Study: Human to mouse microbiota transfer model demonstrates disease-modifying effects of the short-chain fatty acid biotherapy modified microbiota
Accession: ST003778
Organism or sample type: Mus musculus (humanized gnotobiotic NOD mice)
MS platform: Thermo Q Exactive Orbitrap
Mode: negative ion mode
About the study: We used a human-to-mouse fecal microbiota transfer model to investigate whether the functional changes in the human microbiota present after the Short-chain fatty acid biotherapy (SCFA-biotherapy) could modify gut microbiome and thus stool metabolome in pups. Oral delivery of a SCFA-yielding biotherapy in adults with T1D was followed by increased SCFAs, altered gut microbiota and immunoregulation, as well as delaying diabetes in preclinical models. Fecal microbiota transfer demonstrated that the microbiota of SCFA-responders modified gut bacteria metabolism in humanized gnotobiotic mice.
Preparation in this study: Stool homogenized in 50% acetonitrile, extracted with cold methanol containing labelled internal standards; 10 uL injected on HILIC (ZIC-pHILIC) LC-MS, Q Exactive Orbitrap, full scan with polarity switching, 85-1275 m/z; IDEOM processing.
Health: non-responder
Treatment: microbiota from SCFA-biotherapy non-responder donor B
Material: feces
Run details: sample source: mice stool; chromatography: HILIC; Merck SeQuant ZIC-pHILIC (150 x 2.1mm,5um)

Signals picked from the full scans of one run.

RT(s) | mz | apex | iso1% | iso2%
460 | 487.2365 | 2.7e7 | - | -
460 | 267.0509 | 1.8e7 | 14 | 27
460 | 250.1575 | 1.4e7 | 35 | -
460 | 287.1863 | 1.2e7 | - | -
460 | 257.0669 | 1.1e7 | - | -
460 | 285.1706 | 8.7e6 | - | -
460 | 231.1348 | 8.4e6 | - | -
460 | 256.1189 | 8.4e6 | - | -
460 | 393.0823 | 8.0e6 | 24 | -
460 | 227.0561 | 7.6e6 | - | -
460 | 375.1771 | 7.6e6 | - | -
460 | 117.0556 | 7.1e6 | - | -
460 | 257.1476 | 6.7e6 | 29 | -
460 | 323.0762 | 6.5e6 | - | -
460 | 361.2230 | 6.5e6 | 21 | -
460 | 307.0712 | 6.1e6 | - | -
460 | 190.0544 | 6.1e6 | - | -
460 | 226.0719 | 5.8e6 | - | -
460 | 199.0612 | 5.7e6 | - | -
460 | 441.1459 | 5.3e6 | - | -
460 | 343.1038 | 5.1e6 | - | -
460 | 241.0715 | 5.0e6 | - | -
460 | 233.0319 | 4.8e6 | - | -
460 | 325.1404 | 4.8e6 | - | -
460 | 345.2283 | 4.4e6 | - | -
460 | 217.0717 | 4.3e6 | - | -
460 | 253.0709 | 4.3e6 | - | -
460 | 270.0972 | 4.3e6 | - | -
460 | 359.2073 | 4.1e6 | - | -
460 | 466.2920 | 4.1e6 | - | -
460 | 485.2208 | 4.1e6 | 38 | -
460 | 304.1330 | 3.8e6 | - | -
460 | 194.0781 | 3.5e6 | - | -
460 | 285.0611 | 3.3e6 | - | -
460 | 224.6085 | 3.3e6 | - | -
460 | 213.0407 | 3.3e6 | - | -
460 | 305.0878 | 3.2e6 | - | -
460 | 228.0876 | 3.1e6 | - | -
460 | 355.1025 | 3.1e6 | - | -
460 | 240.0878 | 3.0e6 | - | -
460 | 353.0875 | 2.9e6 | - | -
460 | 225.0406 | 2.8e6 | - | -
460 | 172.1105 | 2.7e6 | - | -
460 | 450.2251 | 2.7e6 | - | -
460 | 236.0567 | 2.6e6 | - | -
460 | 256.0824 | 2.6e6 | - | -
460 | 286.0927 | 2.6e6 | - | -
460 | 166.0510 | 2.5e6 | - | -
461 | 87.0450 | 2.2e7 | 6 | -
461 | 215.0572 | 1.2e7 | - | -
461 | 273.0615 | 8.3e6 | - | -
461 | 245.0671 | 6.7e6 | - | -
461 | 172.0614 | 6.6e6 | - | -
461 | 198.0407 | 4.8e6 | - | -
461 | 189.0403 | 4.8e6 | - | -
461 | 187.0612 | 4.6e6 | - | -
461 | 241.0354 | 3.9e6 | - | -
461 | 186.0770 | 3.6e6 | - | -
461 | 212.0563 | 3.1e6 | - | -
461 | 186.0230 | 3.0e6 | - | -
461 | 359.1132 | 2.7e6 | - | -
461 | 156.0666 | 2.6e6 | - | -
461 | 255.0511 | 2.6e6 | - | -
462 | 185.0454 | 1.4e7 | - | -
462 | 184.0614 | 6.4e6 | - | -
462 | 233.0667 | 3.3e6 | - | -
463 | 196.0614 | 2.2e7 | 10 | -
463 | 203.0560 | 1.1e7 | - | -
463 | 488.2400 | 6.9e6 | - | -
464 | 253.1305 | 3.4e6 | - | -
464 | 220.0727 | 2.8e6 | - | -
464 | 114.0559 | 2.7e6 | - | -
464 | 171.0298 | 2.6e6 | - | -
465 | 197.0454 | 5.5e6 | 10 | -
466 | 193.0504 | 5.9e6 | 12 | -
468 | 350.0881 | 2.6e6 | - | -
469 | 205.0714 | 2.8e6 | - | -
474 | 165.0556 | 5.9e7 | 10 | 1
474 | 431.1190 | 7.4e6 | 23 | 6
474 | 121.0658 | 3.1e6 | - | -
475 | 173.0454 | 5.0e6 | 9 | -
478 | 122.0247 | 4.5e7 | 7 | -
479 | 163.0399 | 2.8e6 | 10 | -
479 | 301.0563 | 4.1e6 | 13 | -
482 | 331.1186 | 5.0e6 | - | -
482 | 217.0716 | 3.3e6 | - | -
484 | 190.0508 | 1.1e8 | 11 | 1
484 | 146.0610 | 6.9e6 | - | -
486 | 229.0716 | 1.4e7 | 11 | 3
486 | 209.0124 | 6.6e6 | 9 | 5
487 | 184.1090 | 3.4e6 | - | -
490 | 264.0876 | 6.6e6 | 21 | -
491 | 224.0563 | 7.1e6 | 11 | -
491 | 613.3883 | 3.6e6 | - | -
492 | 217.1191 | 5.2e6 | - | -
492 | 284.1256 | 4.4e6 | 14 | -
494 | 225.0878 | 7.6e6 | 11 | -
499 | 161.0454 | 6.7e7 | 7 | 1
500 | 204.0665 | 6.3e6 | - | -
503 | 216.0875 | 6.6e6 | - | -
504 | 165.0556 | 4.1e6 | - | -
507 | 283.0642 | 2.7e6 | 24 | -
508 | 184.0614 | 4.6e6 | - | -
508 | 159.0298 | 3.5e6 | 7 | -
510 | 259.0822 | 4.1e6 | - | -
510 | 124.0403 | 3.5e6 | 7 | -
510 | 286.0930 | 2.5e6 | - | -
511 | 171.0299 | 4.1e6 | 10 | -
512 | 236.0564 | 1.3e7 | - | -
512 | 182.0458 | 2.7e6 | 12 | -
514 | 231.0509 | 1.7e7 | 11 | 2
514 | 347.1130 | 3.0e6 | 25 | -
515 | 257.0667 | 2.9e6 | 13 | -
517 | 111.0199 | 9.3e6 | 5 | -
517 | 237.0613 | 6.9e6 | 7 | -
517 | 187.1087 | 3.6e6 | - | -
517 | 326.1241 | 2.9e6 | 19 | -
518 | 188.0352 | 1.1e7 | 16 | -
518 | 373.1767 | 6.2e6 | 23 | 5
518 | 144.0454 | 3.2e6 | - | -
520 | 234.0440 | 1.2e7 | 9 | 4
520 | 199.0611 | 1.0e7 | - | -
520 | 164.9862 | 7.6e6 | - | -
520 | 165.0417 | 3.5e6 | - | -
521 | 218.1032 | 1.0e7 | 11 | -
521 | 179.0370 | 3.7e6 | 8 | -
521 | 202.1083 | 2.7e6 | 9 | -
528 | 201.0404 | 2.8e6 | - | -
528 | 87.0085 | 3.6e6 | - | -
528 | 206.0462 | 2.7e6 | 15 | -
530 | 168.0665 | 2.7e6 | - | -
531 | 163.0611 | 9.8e6 | 7 | -
531 | 181.0504 | 5.9e6 | 10 | -
531 | 221.0665 | 5.6e6 | - | -
532 | 161.0454 | 4.8e7 | 7 | 1
534 | 220.1010 | 7.2e6 | - | -
536 | 225.0072 | 6.9e7 | 7 | 5
541 | 287.1497 | 2.5e6 | - | -
544 | 177.0402 | 4.2e8 | 7 | 1
544 | 228.0334 | 1.1e7 | - | -
544 | 115.0399 | 5.4e6 | 8 | -
544 | 239.0408 | 3.7e6 | - | -
546 | 117.0191 | 9.1e6 | - | -
546 | 298.0693 | 5.3e6 | 33 | -
546 | 177.0238 | 3.4e6 | - | -
546 | 177.0531 | 3.2e6 | - | -
547 | 206.9966 | 1.9e7 | 7 | 6
547 | 262.0829 | 3.4e6 | 12 | 9
548 | 100.9855 | 2.7e6 | - | -
548 | 330.1144 | 3.7e6 | - | -
554 | 169.0617 | 4.1e6 | 7 | -
556 | 345.0977 | 8.1e6 | 19 | 3
556 | 269.0665 | 5.5e6 | 13 | -
557 | 172.0454 | 4.5e6 | 24 | -
558 | 165.0668 | 3.8e6 | 10 | -
560 | 251.0784 | 1.4e7 | 10 | -
560 | 597.1455 | 6.8e6 | - | -
561 | 292.1401 | 5.6e6 | - | -
564 | 243.1237 | 3.5e6 | - | -
564 | 276.0735 | 2.5e6 | - | -
565 | 199.0611 | 3.1e6 | - | -
567 | 307.0821 | 5.1e6 | 17 | -
569 | 289.0931 | 3.3e6 | 13 | -
569 | 181.0506 | 2.4e7 | 10 | -
570 | 188.0927 | 5.0e6 | 9 | -
576 | 185.0454 | 8.2e6 | 10 | -
579 | 204.0876 | 3.5e6 | - | -
580 | 254.0669 | 8.3e6 | 13 | -
585 | 215.0561 | 6.5e6 | 8 | -
586 | 172.0614 | 6.5e6 | - | -
587 | 269.1255 | 9.7e6 | - | -
590 | 567.1348 | 3.8e6 | - | -
591 | 243.0620 | 3.2e6 | 12 | -
592 | 111.0199 | 8.5e6 | 6 | -
593 | 361.1137 | 6.0e6 | - | -
595 | 164.0716 | 2.8e7 | 10 | -
596 | 446.1412 | 2.9e6 | 22 | -
599 | 253.1192 | 9.6e6 | 14 | -
603 | 206.9966 | 1.3e8 | 7 | 4
603 | 89.0243 | 5.3e6 | 5 | -
607 | 194.9967 | 1.7e7 | 7 | 5
608 | 332.0774 | 3.7e6 | 19 | -
611 | 135.0311 | 1.5e7 | 7 | -
614 | 287.0770 | 6.3e6 | - | -
615 | 226.0829 | 4.8e6 | 10 | -
615 | 259.0821 | 3.7e6 | - | -
615 | 249.0615 | 2.6e6 | - | -
616 | 211.0279 | 5.6e7 | 7 | 4
616 | 151.0399 | 2.6e6 | 11 | -
618 | 239.0671 | 4.0e6 | 11 | -
620 | 91.0399 | 2.8e6 | - | -
622 | 172.0072 | 5.2e6 | 8 | 4
623 | 225.0072 | 7.4e7 | 7 | 4
627 | 270.0980 | 4.5e6 | - | -
627 | 214.0721 | 2.9e6 | - | -
627 | 202.0370 | 2.6e6 | - | -
628 | 128.0352 | 6.7e6 | 7 | -
628 | 91.0399 | 5.3e6 | 4 | -
631 | 202.0523 | 3.9e6 | - | -
631 | 278.1242 | 3.5e6 | 14 | -
631 | 202.0565 | 2.9e6 | - | -
632 | 130.0872 | 2.4e7 | 7 | -
632 | 313.1519 | 4.0e6 | 17 | -
633 | 252.0988 | 3.1e6 | 17 | -
634 | 202.0719 | 4.6e8 | 9 | 1
634 | 405.1508 | 3.2e7 | 19 | 4
635 | 323.0980 | 1.7e7 | - | -
635 | 224.0538 | 7.5e6 | 10 | -
635 | 137.1044 | 5.2e6 | - | -
636 | 181.0868 | 2.8e6 | - | -
636 | 183.0296 | 2.7e6 | 14 | -
637 | 202.1035 | 3.5e6 | - | -
637 | 167.0018 | 2.9e6 | - | -
638 | 241.1080 | 2.2e7 | 11 | -
638 | 277.0927 | 5.1e6 | - | -
638 | 204.0511 | 3.3e6 | - | -
639 | 409.1247 | 1.6e7 | 24 | 6
642 | 180.9811 | 5.3e6 | 6 | -
643 | 301.1654 | 4.0e7 | 19 | 3
643 | 341.1467 | 3.6e6 | 18 | -
645 | 150.0791 | 8.1e6 | - | -
645 | 155.0097 | 3.2e6 | - | -
645 | 508.2183 | 3.2e6 | 28 | -
645 | 206.0131 | 2.8e6 | - | -
645 | 331.1185 | 2.7e6 | 22 | -
646 | 161.0453 | 4.7e6 | - | -
647 | 160.0401 | 2.6e6 | - | -
648 | 206.0456 | 4.9e8 | 11 | 1
648 | 162.0559 | 2.1e7 | - | -
648 | 245.0486 | 5.1e6 | 11 | -
648 | 139.0399 | 3.9e6 | 12 | -
648 | 227.0229 | 1.3e8 | 15 | 4
648 | 413.0985 | 6.4e6 | - | -
649 | 163.0610 | 8.1e6 | 8 | 4
649 | 191.0018 | 7.7e6 | 8 | -
649 | 206.0617 | 2.7e6 | - | -
650 | 206.0253 | 3.9e6 | - | -
650 | 206.0789 | 2.9e6 | - | -
651 | 305.0700 | 1.9e7 | 15 | 6
651 | 152.0312 | 1.3e7 | 14 | -
652 | 267.0733 | 4.2e7 | 10 | -
652 | 269.0662 | 7.2e6 | 15 | -
652 | 135.0311 | 7.2e6 | 8 | -
655 | 266.0893 | 8.7e6 | - | -
656 | 305.1254 | 2.6e6 | - | -
657 | 226.0356 | 8.2e6 | - | -
657 | 217.1080 | 6.7e6 | 11 | -
657 | 299.1363 | 3.0e6 | 17 | -
659 | 286.0930 | 8.4e6 | 15 | -
660 | 231.0508 | 3.8e6 | 9 | -
662 | 130.0872 | 9.7e6 | 7 | -
662 | 185.0454 | 2.6e6 | 10 | -
663 | 203.0561 | 4.3e6 | - | -
668 | 159.0774 | 9.5e6 | - | -
668 | 206.0822 | 3.0e6 | - | -
669 | 229.0716 | 6.9e6 | 11 | -
670 | 177.0404 | 7.0e6 | - | -
671 | 222.0632 | 2.9e7 | 8 | 1
671 | 287.1248 | 6.5e6 | 14 | 3
671 | 149.0719 | 4.2e6 | 9 | -
673 | 247.1186 | 4.6e6 | 15 | -
675 | 158.0458 | 1.8e7 | - | -
677 | 333.0956 | 3.2e6 | - | -
680 | 289.0929 | 5.1e6 | - | -
681 | 148.0438 | 4.7e6 | - | -
690 | 217.0717 | 1.0e7 | - | -
690 | 221.0666 | 3.7e6 | - | -
691 | 193.0716 | 3.4e6 | - | -
692 | 173.0567 | 3.1e6 | - | -
696 | 253.0353 | 4.3e6 | 13 | -
696 | 203.0827 | 3.6e6 | 23 | -
698 | 215.0561 | 7.7e6 | 10 | -
699 | 205.0717 | 3.5e6 | 8 | -
701 | 182.0458 | 5.4e6 | 11 | -
701 | 266.0894 | 4.0e6 | - | -
703 | 211.0281 | 5.6e6 | 7 | 5
708 | 151.0261 | 8.9e6 | 5 | -
712 | 163.0611 | 4.2e6 | - | -
713 | 177.0404 | 4.1e6 | 8 | -
713 | 242.0781 | 2.6e6 | 10 | -
717 | 290.0880 | 4.5e7 | 12 | 2
717 | 137.0607 | 4.9e6 | - | -
717 | 187.0359 | 2.9e6 | 7 | -
718 | 181.0506 | 5.1e6 | - | -
720 | 203.0672 | 3.2e6 | 9 | -
721 | 252.0736 | 3.8e6 | 9 | -
723 | 283.0392 | 3.7e6 | 18 | 5
724 | 179.0560 | 1.4e7 | 7 | -
728 | 255.1349 | 3.3e6 | 14 | -
731 | 149.0454 | 3.7e7 | 6 | 1
733 | 197.0124 | 1.5e7 | 6 | 5
734 | 387.0599 | 1.4e7 | - | -
734 | 323.0982 | 6.8e6 | 13 | -
736 | 294.0843 | 1.1e7 | 13 | -
737 | 209.0665 | 2.1e7 | 8 | 2
737 | 275.0770 | 4.0e6 | - | -
738 | 105.0192 | 1.5e7 | 4 | -
739 | 215.0561 | 5.0e6 | 10 | -
742 | 116.0716 | 1.0e7 | 5 | -
742 | 254.0668 | 8.3e6 | - | -
742 | 263.0560 | 2.5e6 | - | -
744 | 165.0403 | 3.7e6 | - | -
748 | 144.9754 | 4.8e6 | - | -
749 | 100.9855 | 1.1e7 | - | -
750 | 236.0774 | 4.2e6 | 10 | -
754 | 227.0229 | 5.5e7 | 7 | 4
755 | 222.0403 | 2.9e6 | 15 | -
759 | 166.9573 | 3.1e6 | - | -
760 | 114.0559 | 1.3e7 | 6 | -
760 | 330.0608 | 3.5e6 | 14 | -
761 | 359.1569 | 1.3e7 | 15 | 3
762 | 122.9675 | 3.6e6 | - | -
762 | 271.1298 | 3.5e6 | 13 | -
762 | 191.0560 | 3.3e6 | 10 | -
762 | 184.9678 | 2.9e6 | - | -
762 | 282.0841 | 2.7e6 | - | -
764 | 172.0614 | 6.4e6 | - | -
765 | 178.0720 | 2.5e6 | - | -
767 | 221.0666 | 9.5e6 | - | -
767 | 205.0352 | 6.8e6 | 8 | -
767 | 296.1001 | 2.5e6 | - | -
768 | 135.0298 | 4.9e6 | - | -
768 | 188.9392 | 3.4e6 | - | -
769 | 207.0508 | 6.0e6 | 9 | 3
775 | 262.0931 | 4.5e6 | 14 | -
775 | 326.0995 | 3.8e6 | - | -
776 | 220.1189 | 2.6e6 | 13 | -
781 | 165.0403 | 4.8e7 | 6 | 1
781 | 321.0491 | 7.3e6 | 13 | 2
782 | 202.0485 | 3.5e6 | 10 | -
783 | 180.0665 | 2.0e7 | 10 | -
786 | 274.1046 | 5.7e6 | 12 | -
788 | 180.9811 | 8.2e6 | 4 | 4
793 | 389.0750 | 6.7e6 | 15 | -
801 | 313.1404 | 4.8e6 | 16 | -
801 | 203.0672 | 2.8e6 | 8 | -
804 | 247.0822 | 3.7e6 | 11 | -
809 | 440.2550 | 3.4e6 | - | -
813 | 284.1251 | 3.5e6 | 15 | -
816 | 275.1248 | 6.4e6 | 14 | 3
816 | 138.0196 | 4.2e6 | 7 | -
816 | 340.1511 | 4.1e6 | 17 | -
819 | 312.0948 | 8.5e6 | 13 | -
822 | 182.9967 | 1.0e7 | 5 | 5
824 | 122.0723 | 2.4e7 | 7 | -
824 | 166.0620 | 1.6e7 | - | -
824 | 188.0441 | 6.1e6 | 8 | -
824 | 346.0556 | 2.5e6 | 10 | -
826 | 262.0566 | 1.4e7 | 11 | 3
834 | 305.1353 | 6.0e6 | 14 | 3
836 | 254.0669 | 1.4e7 | 11 | 2
836 | 154.0621 | 8.3e6 | 8 | -
836 | 193.0716 | 3.5e6 | 8 | -
836 | 250.0932 | 2.8e6 | 13 | -
840 | 305.0876 | 9.1e6 | - | -
847 | 203.0672 | 5.4e6 | - | -
854 | 195.0509 | 3.7e6 | - | -
855 | 289.1404 | 9.2e6 | 13 | 2
856 | 293.0991 | 3.4e6 | - | -
864 | 257.0665 | 7.6e6 | 13 | 2
866 | 188.0563 | 2.5e7 | 8 | 1
868 | 118.0509 | 3.5e6 | - | -
869 | 389.0724 | 3.7e6 | 16 | -
871 | 227.1148 | 3.8e7 | 10 | -
872 | 154.0621 | 8.6e6 | - | -
872 | 215.0327 | 2.9e6 | 9 | -
873 | 161.0454 | 3.4e6 | 7 | -
880 | 204.0511 | 2.8e6 | 12 | -
883 | 264.1086 | 4.7e6 | 12 | -
883 | 193.0352 | 2.7e6 | - | -
884 | 163.0611 | 5.7e6 | 8 | -
884 | 94.9805 | 2.7e6 | - | -
885 | 315.1307 | 3.1e6 | 15 | -
888 | 287.0770 | 3.0e6 | - | -
890 | 147.0490 | 9.4e6 | - | -
891 | 128.0352 | 9.5e6 | 6 | -
891 | 304.1032 | 3.1e6 | 14 | -
892 | 215.0559 | 2.7e6 | - | -
893 | 146.0457 | 1.6e8 | - | -
893 | 102.0559 | 2.5e6 | - | -
894 | 168.0276 | 7.6e6 | - | -
895 | 306.0494 | 3.1e6 | - | -
897 | 94.9805 | 2.7e6 | - | -
899 | 177.0403 | 1.4e7 | 7 | 1
899 | 241.0550 | 4.9e6 | - | -
900 | 174.0406 | 5.0e7 | 6 | -
901 | 240.0512 | 4.2e7 | - | -
902 | 186.0406 | 7.8e6 | 8 | -
902 | 359.0617 | 3.5e6 | 19 | -
902 | 226.0358 | 3.3e6 | 11 | -
903 | 271.1411 | 1.2e7 | - | -
903 | 145.0618 | 1.0e7 | - | -
906 | 217.0356 | 3.2e6 | 9 | -
907 | 179.0559 | 5.0e6 | 7 | -
910 | 318.1304 | 1.6e7 | 15 | -
913 | 137.0405 | 3.0e6 | - | -
914 | 132.0301 | 3.7e7 | 5 | 1
914 | 253.1192 | 3.8e6 | 14 | -
916 | 299.1359 | 2.3e7 | - | -
919 | 300.1395 | 3.0e6 | 15 | -
